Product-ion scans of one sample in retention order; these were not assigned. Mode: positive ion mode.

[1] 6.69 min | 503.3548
Product m/z: 105.1088 120.9636 173.0756 256.9459 281.1117 337.2635 339.2901 345.0624 349.8541 353.1371 369.9736 438.1354 485.4578 503.3562
I: 7 5 5 7 5 5 11 5 5 6 5 5 5 100

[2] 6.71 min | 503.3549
Product m/z: 111.1202 120.0882 120.9642 140.0669 165.0018 275.0529 339.2839 345.1795 361.9958 383.8723 410.3206 443.2054 478.2240 503.3529
I: 10 7 17 9 8 13 20 8 6 7 9 8 8 100

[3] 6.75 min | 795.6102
Product m/z: 86.1002 151.1482 184.0730 185.0807 341.3038 606.5525 607.5538 608.5579
I: 6 4 100 10 4 31 24 5

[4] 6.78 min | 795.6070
Product m/z: 184.0728 340.3013 605.5448 606.5506 607.5573
I: 100 5 8 29 18

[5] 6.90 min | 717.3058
Product m/z: 184.0729 284.9232 287.9911 339.2818 365.1361 366.1378 492.8382 537.2343 597.2667 609.8436 654.7067 657.2859 659.2913 717.3097
I: 93 10 12 11 58 25 11 12 17 12 11 47 11 100

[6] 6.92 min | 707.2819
Product m/z: 129.1087 184.0716 184.1532 185.0761 252.1271 365.1328 366.1364 439.1831 458.7872 491.1802 498.2373 563.5403 612.3468 704.3904
I: 5 100 6 16 5 45 6 5 5 5 5 10 5 5

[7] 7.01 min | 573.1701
Product m/z: 129.1052 136.1245 151.0588 215.1398 233.0843 316.8921 372.0149 372.9735 381.0984 381.1679 394.0749 423.2355 448.2722 573.1737
I: 12 7 6 8 8 6 8 10 8 9 8 10 7 100

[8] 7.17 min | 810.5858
Product m/z: 133.0819 184.0726 207.9997 337.2728 339.2899 366.1356 605.5514 627.5281 628.5293 629.5505
I: 7 100 20 4 5 5 6 8 4 12

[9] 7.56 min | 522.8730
Product m/z: 108.0847 117.0886 157.1223 175.1317 183.2127 184.0745 233.1753 267.2661 273.1579 341.3065 389.2549 390.2549 447.2876 521.2700
I: 10 11 20 26 10 25 15 10 12 100 27 10 11 21

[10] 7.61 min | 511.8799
Product m/z: 98.9861 104.1088 109.1010 117.0891 164.0194 175.1300 184.0725 211.0316 233.1755 247.0549 252.2619 283.1163 341.3040 447.2971
I: 7 21 8 16 7 14 12 8 9 7 7 7 100 7

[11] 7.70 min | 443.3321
Product m/z: 123.0668 135.0026 165.0884 166.0922 176.0670 181.1223 187.0077 194.1189 212.1269 217.9743 233.1172 353.1732 359.2406 443.3343
I: 6 6 26 6 7 7 6 19 9 5 6 6 6 100

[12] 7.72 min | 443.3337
Product m/z: 109.1057 113.0628 138.0733 154.9400 165.0847 181.1154 185.0765 193.0629 194.1117 238.0325 242.0612 337.2050 357.2202 443.3294
I: 8 8 7 13 16 15 8 9 20 7 8 15 8 100

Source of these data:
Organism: Homo sapiens
Mass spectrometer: maXis
Sample: material: sputum; clinical group: cystic fibrosis; extract: ethyl acetate and methanol; method: Bruker maXis Impact II, C18 reversed-phase LC-MS/MS
Data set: Longitudinal CF Sputum Samples
